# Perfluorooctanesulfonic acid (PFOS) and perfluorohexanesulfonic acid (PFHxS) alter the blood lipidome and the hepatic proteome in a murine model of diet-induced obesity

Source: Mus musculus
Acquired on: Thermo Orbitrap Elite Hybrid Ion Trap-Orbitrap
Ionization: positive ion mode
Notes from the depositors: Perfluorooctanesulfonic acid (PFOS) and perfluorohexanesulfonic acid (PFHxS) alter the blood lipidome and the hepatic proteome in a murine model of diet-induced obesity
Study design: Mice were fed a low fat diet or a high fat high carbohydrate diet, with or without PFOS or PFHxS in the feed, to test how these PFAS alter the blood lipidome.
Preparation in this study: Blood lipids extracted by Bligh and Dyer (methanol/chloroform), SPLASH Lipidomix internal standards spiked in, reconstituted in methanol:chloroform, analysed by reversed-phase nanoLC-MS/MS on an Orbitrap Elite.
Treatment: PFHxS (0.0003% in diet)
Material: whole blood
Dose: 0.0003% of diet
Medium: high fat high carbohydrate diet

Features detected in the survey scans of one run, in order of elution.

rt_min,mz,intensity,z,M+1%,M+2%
43.93,673.554,2.7e3,-,-,-
43.93,613.427,2.5e3,-,-,-
43.93,859.163,2.3e3,-,-,-
43.93,421.992,2.3e3,-,-,-
43.93,736.574,2.3e3,-,-,-
43.93,774.599,2.0e3,-,-,-
43.93,699.056,2.0e3,-,-,-
43.93,908.237,2.0e3,1,80,-
43.93,413.378,2.0e3,-,-,-
43.93,460.988,1.9e3,-,-,-
43.93,443.068,1.8e3,-,-,-
43.93,457.120,1.7e3,-,-,-
43.93,370.085,1.7e3,-,-,-
43.93,517.122,1.7e3,-,-,-
43.93,594.600,1.7e3,-,-,-
43.93,1295.361,1.6e3,-,-,-
43.93,1266.320,1.5e3,-,-,-
43.93,1082.258,1.4e3,-,-,-
44.00,610.985,1.8e3,-,-,-
44.00,401.342,1.6e3,-,-,-
44.07,355.507,2.3e3,-,-,-
44.14,527.158,5.1e3,1,45,-
44.35,397.274,1.5e4,1,18,-
44.35,457.349,2.8e3,-,-,-
44.35,545.401,2.5e3,-,-,-
44.35,354.645,2.0e3,-,-,-
44.41,363.250,2.0e4,-,-,-
44.41,501.375,3.4e3,-,-,-
44.41,354.758,2.7e3,-,-,-
44.41,354.662,2.6e3,-,-,-
44.41,354.681,2.4e3,-,-,-
44.43,355.344,4.4e3,-,-,-
44.43,354.791,3.3e3,-,-,-
44.43,354.782,2.9e3,-,-,-
44.43,354.799,2.7e3,-,-,-
44.43,429.456,2.5e3,-,-,-
44.48,355.478,3.2e3,-,-,-
44.48,355.496,3.0e3,-,-,-
44.48,361.031,2.7e3,-,-,-
44.48,355.510,2.6e3,-,-,-
44.48,355.423,2.6e3,-,-,-
44.48,354.651,2.1e3,-,-,-
44.53,355.334,7.4e3,-,-,-
44.53,354.805,7.2e3,-,-,-
44.53,354.542,4.3e3,-,-,-
44.53,355.465,4.2e3,-,-,-
44.53,355.375,3.8e3,-,-,-
44.53,354.675,3.6e3,-,-,-
44.53,355.457,3.4e3,-,-,-
44.53,428.734,3.4e3,-,-,-
44.53,356.335,3.1e3,-,-,-
44.53,355.482,3.0e3,-,-,-
44.53,354.741,3.0e3,-,-,-
44.53,355.471,2.8e3,-,-,-
44.53,581.124,2.8e3,-,-,-
44.53,354.768,2.6e3,-,-,-
44.53,354.764,2.6e3,-,-,-
44.53,354.587,2.4e3,-,-,-
44.53,428.580,2.1e3,-,-,-
44.53,354.561,2.0e3,-,-,-
44.58,389.112,1.3e4,-,-,-
44.58,360.066,8.6e3,-,-,-
44.58,355.372,3.9e3,-,-,-
44.58,355.532,3.8e3,-,-,-
44.58,355.487,3.6e3,-,-,-
44.58,354.633,3.6e3,-,-,-
44.58,355.537,3.4e3,-,-,-
44.58,355.576,3.2e3,-,-,-
44.58,355.526,3.2e3,-,-,-
44.58,354.604,3.1e3,-,-,-
44.58,355.365,2.9e3,-,-,-
44.58,355.450,2.7e3,-,-,-
44.58,354.597,2.6e3,-,-,-
44.58,355.399,2.5e3,-,-,-
44.58,355.393,2.3e3,-,-,-
44.58,354.580,2.3e3,-,-,-
44.58,355.567,2.2e3,-,-,-
44.58,354.730,2.0e3,-,-,-
44.58,639.144,1.9e3,-,-,-
44.63,355.385,3.3e3,-,-,-
44.63,355.550,3.3e3,-,-,-
44.63,355.436,3.2e3,-,-,-
44.63,429.476,3.0e3,-,-,-
44.63,429.619,2.8e3,-,-,-
44.63,355.515,2.8e3,-,-,-
44.63,355.447,2.7e3,-,-,-
44.63,354.667,2.7e3,-,-,-
44.63,354.608,2.7e3,-,-,-
44.63,355.498,2.5e3,-,-,-
44.63,354.621,2.5e3,-,-,-
44.63,384.987,2.3e3,-,-,-
44.63,354.747,2.3e3,-,-,-
44.63,355.605,2.2e3,-,-,-
44.63,428.659,2.2e3,-,-,-
44.63,429.491,2.2e3,-,-,-
44.63,429.659,2.1e3,-,-,-
44.63,355.582,2.1e3,-,-,-
44.63,429.791,2.1e3,-,-,-
44.70,464.130,4.1e3,-,-,-
44.70,429.699,2.2e3,-,-,-
44.70,429.684,2.1e3,-,-,-
44.70,429.642,1.9e3,-,-,-
44.77,428.546,3.1e3,-,-,-
44.77,429.634,2.8e3,-,-,-
44.77,429.591,2.6e3,-,-,-
44.77,429.541,2.4e3,-,-,-
44.84,417.040,1.6e4,-,-,-
44.84,413.267,3.3e3,-,-,-
44.84,688.183,3.3e3,-,-,-
44.84,429.439,3.0e3,-,-,-
44.84,656.140,3.0e3,-,-,-
44.84,428.388,2.5e3,-,-,-
44.84,405.961,2.2e3,-,-,-
44.84,429.515,1.9e3,-,-,-
44.98,393.298,1.8e4,1,19,-
44.98,469.117,1.4e4,1,29,-
44.98,428.477,2.2e3,-,-,-
44.98,429.462,1.9e3,-,-,-
44.98,428.462,1.9e3,-,-,-
45.05,685.185,2.1e4,1,66,36
45.05,949.217,2.0e4,1,53,31
45.05,693.115,9.1e3,1,52,39
45.05,802.160,3.3e3,-,-,-
45.05,1099.232,2.9e3,-,-,-
45.05,577.089,2.3e3,-,-,-
45.05,467.372,2.0e3,-,-,-
45.05,458.971,1.9e3,-,-,-
45.26,623.039,2.4e4,-,-,-
45.26,550.021,2.1e4,-,-,-
45.26,1001.285,1.3e4,-,-,-
45.26,403.981,1.0e4,-,-,-
45.26,779.210,6.6e3,-,-,-
45.26,552.018,5.6e3,-,-,-
45.26,421.992,5.0e3,-,-,-
45.26,619.133,4.9e3,-,-,-
45.26,478.998,4.4e3,-,-,-
45.26,911.237,4.1e3,-,-,-
45.26,714.109,3.5e3,-,-,-
45.26,821.207,3.5e3,-,-,-
45.26,567.049,3.4e3,-,-,-
45.26,612.180,3.3e3,-,-,-
45.26,753.172,3.3e3,-,-,-
45.26,609.988,3.2e3,-,-,-
45.26,581.083,3.0e3,-,-,-
45.26,493.014,2.9e3,-,-,-
45.26,1338.342,2.9e3,-,-,-
45.26,878.197,2.9e3,-,-,-
45.26,471.135,2.9e3,-,-,-
45.26,952.215,2.8e3,-,-,-
45.26,786.129,2.6e3,-,-,-
45.26,1045.262,2.6e3,-,-,-
45.26,477.037,2.6e3,-,-,-
45.26,609.599,2.5e3,-,-,-
45.26,1097.233,2.5e3,-,-,-
45.26,1169.274,2.5e3,1,113,-
45.26,528.159,2.5e3,-,-,-
45.26,1410.362,2.5e3,-,-,-
45.26,571.185,2.5e3,-,-,-
45.26,684.007,2.3e3,-,-,-
45.26,485.114,2.2e3,-,-,-
45.26,772.078,2.2e3,-,-,-
45.26,523.471,2.2e3,-,-,-
45.26,434.047,2.1e3,-,-,-
45.32,778.211,7.5e3,-,-,-
45.39,796.552,2.6e4,1,46,16
45.39,774.571,1.7e4,1,37,-
45.39,440.373,5.8e3,-,-,-
45.46,626.037,3.4e3,-,-,-
45.46,354.192,3.3e3,-,-,-
45.46,569.402,3.0e3,-,-,-
45.46,429.704,2.2e3,-,-,-
45.60,562.143,8.9e3,1,40,-
45.60,513.142,4.7e3,-,-,-
45.67,576.159,9.0e3,1,55,-
45.81,1006.241,1.4e4,-,-,-
45.81,369.086,1.3e4,1,20,-
45.81,857.183,1.2e4,1,63,51
45.81,746.603,8.4e3,1,49,-
45.81,381.297,6.7e3,-,-,-
45.81,367.300,4.1e3,-,-,-
45.81,420.031,3.4e3,-,-,-
45.81,385.117,3.2e3,-,-,-
45.81,1295.361,2.9e3,-,-,-
45.81,1083.255,2.4e3,-,-,-
45.88,758.567,2.0e4,1,57,-
45.88,460.951,2.0e4,-,-,-
45.88,593.596,1.7e4,-,-,-
45.88,810.598,1.3e4,-,-,-
45.88,534.969,1.2e4,-,-,-
45.88,507.083,1.1e4,1,39,-
45.88,543.135,1.0e4,1,52,35
45.88,370.121,7.5e3,-,-,-
45.88,786.598,7.1e3,-,-,-
45.88,762.589,7.0e3,-,-,-
45.88,404.961,6.5e3,-,-,-
45.88,877.198,6.5e3,1,47,-
45.88,411.133,6.4e3,-,-,-
45.88,397.383,6.2e3,-,-,-
45.88,698.058,5.9e3,-,-,-
45.88,457.084,5.3e3,-,-,-
45.88,538.144,5.2e3,-,-,-
45.88,462.948,4.8e3,-,-,-
45.88,641.634,4.8e3,-,-,-
45.88,637.629,4.1e3,-,-,-
45.88,519.102,4.0e3,-,-,-
45.88,720.588,3.7e3,-,-,-
45.88,509.099,3.6e3,-,-,-
45.88,785.586,3.2e3,-,-,-
45.88,460.988,3.2e3,-,-,-
45.88,605.549,3.1e3,-,-,-
45.88,782.566,3.1e3,-,-,-
45.88,559.131,3.0e3,-,-,-
45.88,429.629,2.9e3,-,-,-
45.88,429.435,2.8e3,-,-,-
45.88,1302.315,2.8e3,-,-,-
45.88,355.479,2.4e3,-,-,-
45.88,443.067,1.9e3,-,-,-
45.95,443.104,9.4e3,1,29,-
45.95,536.966,4.3e3,-,-,-
45.95,404.978,4.2e3,-,-,-
45.95,550.627,4.1e3,-,-,-
45.95,714.107,3.6e3,-,-,-
46.15,552.331,3.0e3,-,-,-
46.22,428.739,4.0e3,-,-,-
46.29,1408.363,4.2e3,-,-,-
46.29,399.039,2.9e3,-,-,-
46.43,765.575,1.1e4,-,-,-
46.43,1296.362,9.4e3,-,-,-
46.43,721.201,5.4e3,-,-,-
46.43,691.192,3.5e3,-,-,-
46.50,947.217,2.6e4,1,95,-
46.50,1221.342,2.3e4,1,84,57
46.50,711.110,2.2e4,-,-,-
46.50,1300.316,2.0e4,1,97,-
46.50,908.236,1.9e4,1,73,56
46.50,913.191,1.8e4,1,83,-
46.50,1220.342,1.6e4,-,-,-
46.50,566.071,1.6e4,1,51,-
46.50,633.148,1.5e4,1,48,-
46.50,1299.316,1.5e4,-,-,-
46.50,655.140,1.5e4,-,-,-
46.50,414.270,1.4e4,-,-,-
46.50,543.135,1.3e4,-,-,-
46.50,728.142,1.3e4,-,-,-
46.50,1096.255,1.2e4,1,56,32
46.50,433.046,1.2e4,-,-,-
46.50,1336.341,1.1e4,1,74,-
46.50,1333.343,1.0e4,-,-,-
46.50,639.071,9.9e3,1,48,39
46.50,565.053,9.8e3,-,-,-
46.50,361.031,9.3e3,-,-,-
46.50,693.153,9.1e3,1,41,-
46.50,713.108,8.6e3,-,-,-
46.50,1095.256,8.5e3,-,-,-
46.50,746.603,8.5e3,-,-,-
46.50,854.245,8.0e3,-,-,-
46.50,354.347,8.0e3,-,-,-
46.50,1294.361,7.8e3,-,-,-
46.50,1265.319,6.7e3,-,-,-
46.50,785.128,6.4e3,1,67,-
46.50,433.064,6.3e3,-,-,-
46.50,566.052,6.0e3,-,-,-
46.50,523.132,5.9e3,-,-,-
46.50,400.005,5.9e3,-,-,-
46.50,772.235,5.4e3,-,-,-
46.50,414.063,5.3e3,-,-,-
46.50,799.246,5.2e3,-,-,-
46.50,751.193,5.2e3,-,-,-
46.50,827.191,5.1e3,-,-,-
46.50,683.006,4.8e3,-,-,-
46.50,691.135,4.7e3,-,-,-
46.50,828.191,4.7e3,-,-,-
46.50,771.076,4.6e3,-,-,-
46.50,366.013,4.4e3,-,-,-
46.50,801.230,4.4e3,-,-,-
46.50,699.057,4.3e3,-,-,-
46.50,689.181,4.1e3,-,-,-
46.50,686.438,4.0e3,-,-,-
46.50,550.628,3.9e3,-,-,-
46.50,1157.274,3.7e3,-,-,-
46.50,802.160,3.6e3,-,-,-
46.50,1410.363,3.6e3,-,-,-
46.50,673.554,3.5e3,-,-,-
46.50,714.090,3.4e3,-,-,-
46.50,1009.237,3.3e3,-,-,-
46.57,628.512,2.1e4,-,-,-
46.57,371.315,1.5e4,-,-,-
46.57,810.598,1.5e4,-,-,-
46.57,858.184,1.3e4,1,85,39
46.57,650.177,1.3e4,-,-,-
46.57,367.336,1.2e4,-,-,-
46.57,449.121,1.1e4,-,-,-
46.57,640.089,1.0e4,-,-,-
46.57,650.495,1.0e4,-,-,-
46.57,767.135,8.8e3,1,75,-
46.57,567.573,8.3e3,-,-,-
46.57,509.503,8.2e3,-,-,-
46.57,625.037,7.8e3,-,-,-
46.57,594.600,7.3e3,-,-,-
46.57,375.101,6.3e3,-,-,-
46.57,786.599,6.2e3,1,73,-
46.57,430.388,6.2e3,-,-,-
46.57,784.583,5.9e3,-,-,-
46.57,397.117,4.8e3,-,-,-
46.57,419.037,4.7e3,-,-,-
46.57,429.615,4.5e3,-,-,-
46.57,688.160,4.0e3,-,-,-
46.57,428.388,3.7e3,-,-,-
46.64,693.115,1.0e4,1,56,-
46.64,587.161,8.3e3,-,-,-
46.64,677.174,7.7e3,1,63,-
46.64,988.209,5.2e3,-,-,-
46.64,785.230,5.0e3,-,-,-
46.91,651.176,6.1e3,-,-,-
46.91,416.072,5.9e3,-,-,-
46.91,695.114,4.9e3,-,-,-
46.91,368.339,2.3e3,-,-,-
46.91,354.706,2.1e3,-,-,-
46.99,417.070,4.7e3,-,-,-
47.05,539.448,7.1e3,-,-,-
47.05,651.572,6.8e3,1,50,-
47.05,571.184,5.8e3,-,-,-
47.05,428.739,3.8e3,-,-,-
47.05,354.807,2.4e3,-,-,-
47.05,536.966,2.4e3,-,-,-
47.05,383.101,2.4e3,-,-,-
47.12,363.250,6.9e3,-,-,-
47.12,523.417,4.2e3,-,-,-
47.12,429.737,3.3e3,-,-,-
47.12,429.570,3.2e3,-,-,-
47.12,429.583,3.0e3,-,-,-
47.12,429.701,2.6e3,-,-,-
47.12,355.480,2.2e3,-,-,-
47.19,427.924,9.2e3,-,-,-
47.19,354.193,7.0e3,-,-,-
47.19,355.467,2.5e3,-,-,-
47.41,413.058,2.1e4,-,-,-
47.41,363.022,1.1e4,-,-,-
47.41,716.227,1.0e4,1,62,-
47.41,1410.360,7.2e3,-,-,-
47.41,384.041,7.0e3,-,-,-
47.41,730.243,7.0e3,-,-,-
47.41,487.076,6.2e3,-,-,-
47.41,692.141,5.3e3,-,-,-
47.41,1407.362,5.1e3,-,-,-
47.41,366.013,3.8e3,-,-,-
47.47,1170.276,3.9e3,-,-,-
47.61,369.086,1.5e4,-,-,-
47.61,559.148,6.2e3,-,-,-
47.89,737.179,3.4e3,-,-,-
48.03,908.237,2.4e4,1,77,71
48.03,928.265,1.9e4,-,-,-
48.03,551.503,1.8e4,1,33,-
48.03,934.221,1.4e4,-,-,-
48.03,914.193,1.1e4,1,56,-
48.03,551.328,1.1e4,1,37,-
48.03,509.503,7.9e3,-,-,-
48.03,655.103,7.2e3,-,-,-
48.03,579.534,6.3e3,-,-,-
48.03,790.557,6.3e3,-,-,-
48.03,1007.219,6.2e3,-,-,-
48.03,508.083,4.9e3,-,-,-
48.03,687.199,4.6e3,-,-,-
48.03,623.076,4.3e3,-,-,-
48.03,605.550,4.1e3,-,-,-
48.03,634.150,4.0e3,-,-,-
48.10,495.266,8.6e3,-,-,-
48.10,603.533,5.6e3,-,-,-
48.10,439.203,4.7e3,-,-,-
48.10,520.339,4.7e3,-,-,-
48.17,515.412,2.5e4,1,30,-
48.17,383.331,1.5e4,-,-,-
48.17,814.284,5.1e3,-,-,-
48.17,642.628,5.0e3,-,-,-
48.17,487.075,4.5e3,-,-,-
48.24,367.336,1.2e4,-,-,-
48.24,537.394,7.5e3,-,-,-
48.30,601.177,2.2e4,-,-,-
48.30,913.192,1.4e4,-,-,-
48.30,779.150,1.2e4,-,-,-
48.30,911.234,1.1e4,-,-,-
48.30,686.200,1.1e4,-,-,-
48.30,785.230,1.0e4,-,-,-
48.30,450.096,9.6e3,-,-,-
48.30,679.430,8.3e3,-,-,-
48.30,541.174,7.9e3,-,-,-
48.30,1151.322,7.9e3,-,-,-
48.30,1006.220,7.4e3,-,-,-
48.30,772.236,7.2e3,-,-,-
48.30,799.246,7.1e3,-,-,-
48.30,785.587,7.1e3,-,-,-
48.30,786.251,7.1e3,-,-,-
48.30,736.575,6.5e3,-,-,-
48.30,673.554,6.4e3,-,-,-
48.30,753.192,6.2e3,-,-,-
48.30,689.157,6.1e3,-,-,-
48.30,656.122,6.0e3,-,-,-
48.30,808.584,6.0e3,-,-,-
48.30,721.202,6.0e3,-,-,-
48.30,782.568,5.8e3,-,-,-
